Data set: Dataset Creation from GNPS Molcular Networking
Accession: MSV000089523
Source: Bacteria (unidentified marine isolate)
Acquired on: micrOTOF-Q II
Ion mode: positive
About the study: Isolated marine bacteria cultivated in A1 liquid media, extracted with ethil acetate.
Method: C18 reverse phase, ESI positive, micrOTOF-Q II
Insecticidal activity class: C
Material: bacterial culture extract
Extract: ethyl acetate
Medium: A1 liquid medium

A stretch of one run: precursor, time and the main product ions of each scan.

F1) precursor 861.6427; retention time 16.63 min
- strong (over 50%): 355.256,400.334
- medium (15 to 50%): 99.083,109.108,280.145,288.230,308.169,309.280,313.289,320.120,365.287,381.318,382.307,382.402,396.094,399.327,401.330,403.253,454.389,591.751,826.634,845.657

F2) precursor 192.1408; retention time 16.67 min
- strong (over 50%): 105.069
- medium (15 to 50%): 103.052
- weak (up to 15%): 106.073,122.094

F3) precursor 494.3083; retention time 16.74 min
- strong (over 50%): 412.311,465.259
- medium (15 to 50%): 94.063,95.006,105.062,123.053,130.040,263.124,267.070,268.268,302.044,314.255,382.285,416.348,430.227,440.346,447.240,467.234,474.276,477.241,488.255,492.193

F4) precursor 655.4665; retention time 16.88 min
- strong (over 50%): 105.069,414.304
- medium (15 to 50%): 122.093,415.305,432.314,433.308
- weak (up to 15%): 102.095,103.052,106.075,109.102,123.100,206.149,339.261

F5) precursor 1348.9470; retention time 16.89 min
- strong (over 50%): 414.297,432.307,899.627,900.638
- medium (15 to 50%): 415.306,433.312,450.316
- weak (up to 15%): 339.272,416.300,451.322,900.830,901.639,902.636,910.710

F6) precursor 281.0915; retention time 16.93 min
- strong (over 50%): 140.050,167.063,249.066,250.075
- medium (15 to 50%): 105.068,109.037,113.051,114.028,124.958,134.061,265.083,279.101
- weak (up to 15%): 140.998,143.991,193.086,268.069

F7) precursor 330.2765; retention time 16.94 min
- strong (over 50%): 105.066
- medium (15 to 50%): 106.078
- weak (up to 15%): 87.043,88.069,103.053,104.052,105.988,108.863,131.105,270.265,271.278,272.285,275.208,277.176,293.219,294.212,297.989,298.166,308.119,310.173,328.083,328.189

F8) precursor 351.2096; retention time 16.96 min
- strong (over 50%): 351.213
- medium (15 to 50%): 105.080,256.280,259.084,289.146,293.218,307.172,308.074,317.266,334.233,349.202
- weak (up to 15%): 106.068,335.175,349.409

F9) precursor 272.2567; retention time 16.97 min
- strong (over 50%): 272.253
- medium (15 to 50%): 104.067
- weak (up to 15%): 91.048,102.087,103.043,105.067,107.081,208.760,269.809

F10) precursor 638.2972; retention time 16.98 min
- strong (over 50%): 345.150,414.285,432.289
- medium (15 to 50%): 111.036,161.071,294.238,307.196,340.766,346.155,351.205,352.211,353.106,358.146,386.033,393.211,396.215,404.170,450.191,450.320,477.140,484.335,603.295

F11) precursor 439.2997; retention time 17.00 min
- strong (over 50%): 367.267,385.280
- medium (15 to 50%): 107.084,109.099,119.081,285.174,293.210,353.233,380.321,382.346
- weak (up to 15%): 101.067,105.066,120.087,131.085,142.071,159.113,282.116,297.067,305.230,355.282,403.283,434.788

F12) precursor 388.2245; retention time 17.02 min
- strong (over 50%): 388.225
- medium (15 to 50%): 288.098,289.104
- weak (up to 15%): 105.071,107.040,131.049,133.074,272.133,277.120,290.106,302.124,306.168,328.133,339.069,341.148,350.205,371.233,373.091,373.193,377.063,385.125,386.190

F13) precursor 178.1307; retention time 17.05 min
- strong (over 50%): 105.069
- medium (15 to 50%): 103.051
- weak (up to 15%): 106.073

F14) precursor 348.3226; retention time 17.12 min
- strong (over 50%): 91.047,95.079,97.062,105.067,107.093,119.083,121.098,130.156,133.103,276.232,346.281
- medium (15 to 50%): 101.075,106.068,120.110,143.079,187.121,278.130,279.062,292.151,293.198,300.090,316.215

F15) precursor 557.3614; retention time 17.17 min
- strong (over 50%): 557.359
- medium (15 to 50%): 105.068,539.341,540.380
- weak (up to 15%): 98.071,108.044,110.102,117.091,122.109,135.115,163.180,292.068,340.328,355.268,390.137,414.300,421.132,468.778,527.209,541.384,543.400,555.275

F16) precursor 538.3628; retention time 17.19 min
- strong (over 50%): 484.343,502.352
- medium (15 to 50%): 147.110,379.292,382.101,485.338,487.286,520.355
- weak (up to 15%): 93.070,111.037,131.084,143.061,253.196,261.084,316.114,322.087,352.116,356.298,368.117,395.238,403.006,479.117

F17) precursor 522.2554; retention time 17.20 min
- strong (over 50%): 368.118
- medium (15 to 50%): 258.096,270.068,288.087,522.256
- weak (up to 15%): 111.121,281.139,290.103,295.213,304.114,330.122,347.144,369.150,370.127,375.146,381.313,382.134,404.134,453.231,472.305,519.388,520.183

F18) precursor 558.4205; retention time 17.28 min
- strong (over 50%): 355.258,407.306,541.403
- medium (15 to 50%): 105.063,115.070,117.087,134.104,137.027,260.113,291.210,303.057,309.223,338.085,349.245,356.260,367.280,371.212,373.288,420.088,538.232,539.376,542.397

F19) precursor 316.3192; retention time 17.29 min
- strong (over 50%): 316.318
- weak (up to 15%): 95.008,105.064,106.101,120.044,131.014,132.054,146.049,233.813,255.103,284.107,286.115,299.277,300.195,314.177,314.814

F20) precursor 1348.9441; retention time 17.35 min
- strong (over 50%): 414.300,432.310,450.321,899.634,900.640
- medium (15 to 50%): 415.300,433.313,451.325,901.643
- weak (up to 15%): 416.298,452.322,902.637

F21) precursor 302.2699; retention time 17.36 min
- strong (over 50%): 107.076,120.054,283.180
- medium (15 to 50%): 298.886,300.752
- weak (up to 15%): 299.173

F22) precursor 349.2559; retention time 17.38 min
- strong (over 50%): 96.078,97.072,136.052,251.017,279.109,288.289,301.258,302.122,332.102,346.712
- medium (15 to 50%): 296.202

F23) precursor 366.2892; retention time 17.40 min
- strong (over 50%): 105.069
- weak (up to 15%): 103.048,115.069,117.088,122.096,157.129,349.249,350.253

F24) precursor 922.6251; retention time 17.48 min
- strong (over 50%): 472.313
- medium (15 to 50%): 315.080,320.169,365.670,410.182,415.286,432.290,474.310,475.189,475.324,476.212,476.326,551.530,674.231,851.546,853.552
- weak (up to 15%): 414.318,446.140,470.845,473.215,475.813,731.184

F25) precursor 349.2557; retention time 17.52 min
- strong (over 50%): 105.069
- medium (15 to 50%): 98.098,116.101,135.104,190.161,279.183,296.228,330.103,333.119,347.334
- weak (up to 15%): 275.968,276.916,304.141,307.971,346.362

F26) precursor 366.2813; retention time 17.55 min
- strong (over 50%): 105.069
- medium (15 to 50%): 103.054,349.268
- weak (up to 15%): 97.076,108.062,115.083,117.093,120.073,122.097,130.065,144.082,146.088,215.151,257.156,267.988,285.120,287.209,291.244,295.131,317.204,350.128,364.141

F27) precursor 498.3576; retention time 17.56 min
- strong (over 50%): 355.259
- medium (15 to 50%): 93.063,109.044,113.012,273.213,285.160,291.252,292.191,309.057,312.146,319.236,327.166,330.135,356.255,358.279,373.260,375.146,443.441,466.238,468.161,479.197,483.259

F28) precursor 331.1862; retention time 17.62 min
- strong (over 50%): 331.187
- weak (up to 15%): 105.064,106.078,107.071,109.093,121.110,123.101,129.056,258.092,267.323,273.191,277.211,278.221,282.311,284.215,290.099,294.177,295.056,295.365,312.174,315.253,329.220

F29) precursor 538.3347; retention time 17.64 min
- strong (over 50%): 355.260
- medium (15 to 50%): 373.268
- weak (up to 15%): 91.048,101.056,105.077,245.271,304.131,319.224,337.251,356.274,357.259,468.342,469.354,485.292,486.324,487.336,504.352,520.339

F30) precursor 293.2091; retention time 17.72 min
- strong (over 50%): 107.044
- medium (15 to 50%): 91.043,96.046,103.064,105.062,109.059,109.117,117.065,120.071,121.932,128.063,261.185,262.155,264.079,275.196,276.217,277.218,291.075,291.232,293.210
- weak (up to 15%): 133.091,134.109

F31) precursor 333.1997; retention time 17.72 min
- strong (over 50%): 331.191,333.204
- medium (15 to 50%): 71.099,105.068,117.067,119.095,130.031,150.033,186.094,203.075,260.215,276.111,278.212,279.223,300.089,314.100,317.190
- weak (up to 15%): 48.053,207.837,292.098,292.681,315.141

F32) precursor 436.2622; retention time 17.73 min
- strong (over 50%): 124.036,418.261
- medium (15 to 50%): 93.066,105.031,275.124,277.225,287.183,291.186,295.224,367.183,376.305,387.232,416.271,417.273,419.222,434.184,434.304
- weak (up to 15%): 110.996,307.122,369.233,383.320,420.211

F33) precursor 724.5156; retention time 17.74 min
- strong (over 50%): 331.187,333.203,335.219,412.247,414.299,415.305
- medium (15 to 50%): 273.156,334.200,351.239,355.263,356.289,375.233,377.094,411.244,413.289,417.205,456.225,471.329,478.231,480.153,627.256,721.463

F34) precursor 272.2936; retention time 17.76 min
- strong (over 50%): 272.291
- weak (up to 15%): 105.061,110.058,128.060

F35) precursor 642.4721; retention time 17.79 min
- strong (over 50%): 642.463
- medium (15 to 50%): 331.184
- weak (up to 15%): 105.073,109.102,130.059,255.089,263.049,265.096,299.109,315.077,316.113,326.140,330.278,333.201,353.067,355.253,390.262,414.273,430.288,433.319,468.164,530.310

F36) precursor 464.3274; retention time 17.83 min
- strong (over 50%): 428.314
- medium (15 to 50%): 429.313
- weak (up to 15%): 105.072,107.083,109.101,119.082,122.055,159.110,195.026,270.167,305.153,306.302,322.260,339.256,353.240,399.243,412.280,413.280,414.296,431.287,445.303,446.322

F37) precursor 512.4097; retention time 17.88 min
- strong (over 50%): 380.329,512.405
- weak (up to 15%): 98.095,374.282,381.328,382.335,398.337,423.321

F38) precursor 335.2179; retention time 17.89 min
- strong (over 50%): 335.214
- medium (15 to 50%): 333.197
- weak (up to 15%): 101.011,113.032,130.152,264.049,291.122,291.184,291.885,294.080,299.009,301.221,305.104,305.312,307.147,317.007,317.196,318.203,319.039,331.298,331.799,333.074

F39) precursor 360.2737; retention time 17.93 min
- strong (over 50%): 360.272
- weak (up to 15%): 91.956,105.062,106.078,109.095,117.077,132.100,160.095,175.105,261.035,277.215,289.133,298.192,305.144,314.256,315.226,324.251,325.137,328.061,328.272,333.082,334.055

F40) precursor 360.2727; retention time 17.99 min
- strong (over 50%): 91.048,115.053,132.100,169.122,254.274,298.303,358.323
- medium (15 to 50%): 114.095,125.089,160.092,256.875,259.073,314.266,324.231,358.163
- weak (up to 15%): 47.956

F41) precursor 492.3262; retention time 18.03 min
- strong (over 50%): 414.295
- medium (15 to 50%): 130.037,355.273,415.294,490.284
- weak (up to 15%): 105.066,133.093,155.062,266.071,270.261,304.144,309.113,310.250,313.243,318.206,336.171,339.116,339.251,374.247,448.166,456.654,457.233

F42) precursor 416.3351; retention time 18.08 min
- strong (over 50%): 416.340
- medium (15 to 50%): 99.043,302.094
- weak (up to 15%): 88.066,97.048,105.075,106.069,124.023,267.209,270.081,278.175,281.095,289.142,298.303,312.001,316.325,328.090,359.250,364.296,398.349,413.125,414.329

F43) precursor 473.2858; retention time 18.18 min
- strong (over 50%): 355.254,356.264
- medium (15 to 50%): 121.038,141.106,203.156,272.092,276.206,289.183,295.227,300.101,315.174,317.160,319.215,320.237,322.121,335.210,383.215,403.239,407.156,427.273,437.238,454.334

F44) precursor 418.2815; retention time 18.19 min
- strong (over 50%): 302.102,418.279
- medium (15 to 50%): 98.056,103.062,105.067,129.009,266.125,270.052,282.116,284.104,300.125,301.151,303.113,317.176,343.203,358.214,359.250,375.183,387.272,398.197,400.229,416.309

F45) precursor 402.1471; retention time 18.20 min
- strong (over 50%): 255.127,356.142
- medium (15 to 50%): 97.043,103.051,111.028,182.066,270.074,270.274,277.188,277.278,288.123,302.357,305.983,321.179,354.112,357.144,367.289,370.260,371.235,384.930,398.390,400.309

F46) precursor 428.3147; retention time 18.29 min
- strong (over 50%): 428.318
- medium (15 to 50%): 113.059,264.163,271.177,273.181,277.088,289.297,290.111,291.191,295.249,309.172,311.288,322.218,340.281,355.273,360.217,373.372,376.200,393.224,394.201,395.241,395.321

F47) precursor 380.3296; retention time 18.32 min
- strong (over 50%): 380.331
- weak (up to 15%): 98.093,99.093,105.069,364.298,378.313

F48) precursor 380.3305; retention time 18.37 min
- strong (over 50%): 380.331
- medium (15 to 50%): 98.093
- weak (up to 15%): 99.097,105.068,107.085,109.100,126.130,364.301,365.301,378.314

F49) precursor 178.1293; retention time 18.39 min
- strong (over 50%): 105.068
- medium (15 to 50%): 106.073
- weak (up to 15%): 103.052

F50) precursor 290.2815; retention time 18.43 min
- strong (over 50%): 290.282
- medium (15 to 50%): 91.052,288.272
- weak (up to 15%): 74.061,105.045,109.088,114.984,273.113

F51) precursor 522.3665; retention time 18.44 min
- strong (over 50%): 486.320
- medium (15 to 50%): 288.096,468.352,487.334
- weak (up to 15%): 95.088,270.083,288.223,290.099,298.265,322.161,330.119,339.263,340.264,355.251,373.269,451.282,452.302,469.346,470.320,488.332,504.302,520.173

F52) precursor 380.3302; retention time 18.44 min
- strong (over 50%): 380.330
- weak (up to 15%): 98.093,99.097,105.067,364.302,365.302,378.315

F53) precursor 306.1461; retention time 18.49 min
- strong (over 50%): 306.146
- medium (15 to 50%): 262.088
- weak (up to 15%): 91.047,92.991,105.065,107.085,120.077,134.095,170.080,177.218,225.846,242.851,261.074,261.939,263.090,264.098,264.227,278.088,290.006,290.105,295.031,304.180

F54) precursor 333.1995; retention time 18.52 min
- strong (over 50%): 333.201
- weak (up to 15%): 95.082,96.039,103.054,105.071,107.090,124.075,132.042,133.076,147.104,261.146,271.224,273.117,276.885,279.240,281.191,284.144,290.150,314.004,317.200,319.371,331.198

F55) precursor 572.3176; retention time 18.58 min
- strong (over 50%): 572.318
- weak (up to 15%): 291.222,297.108,310.072,313.073,314.301,316.124,324.186,355.252,358.076,414.300,415.304,416.321,439.137,454.299,455.301,456.293,489.248,517.309,534.312,555.270,570.344

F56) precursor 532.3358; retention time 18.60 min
- strong (over 50%): 414.296
- medium (15 to 50%): 105.065,339.266,432.305,469.304
- weak (up to 15%): 95.087,107.095,119.085,264.110,283.089,308.137,316.217,322.271,330.158,346.115,376.172,379.268,398.222,415.323,472.319,529.311,530.222

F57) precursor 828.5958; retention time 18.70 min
- strong (over 50%): 391.282,392.293,438.318,439.320
- medium (15 to 50%): 309.254,310.274,337.242,354.242,355.265,356.257,367.257,368.280,373.271,403.289,404.280,408.301,409.308,411.224,413.255,421.292
- weak (up to 15%): 387.236,429.220

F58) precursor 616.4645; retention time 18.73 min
- strong (over 50%): 616.458
- medium (15 to 50%): 117.085,291.226,331.202,599.436
- weak (up to 15%): 122.087,275.086,310.139,315.187,333.187,335.206,337.249,409.296,415.291,416.275,425.301,444.299,484.184,486.262,523.360,541.393,600.462

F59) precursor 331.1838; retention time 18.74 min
- strong (over 50%): 331.186
- medium (15 to 50%): 279.228
- weak (up to 15%): 95.081,105.062,107.089,108.079,113.093,191.176,195.093,211.172,261.217,270.097,277.215,280.232,289.128,294.202,297.240,311.228,312.256,314.262,323.684,329.073

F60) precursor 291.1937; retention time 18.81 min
- strong (over 50%): 103.052,105.063,120.076
- medium (15 to 50%): 106.061,116.012,123.088
- weak (up to 15%): 93.036,97.063,111.113,232.900,264.118,275.215,275.875,289.272
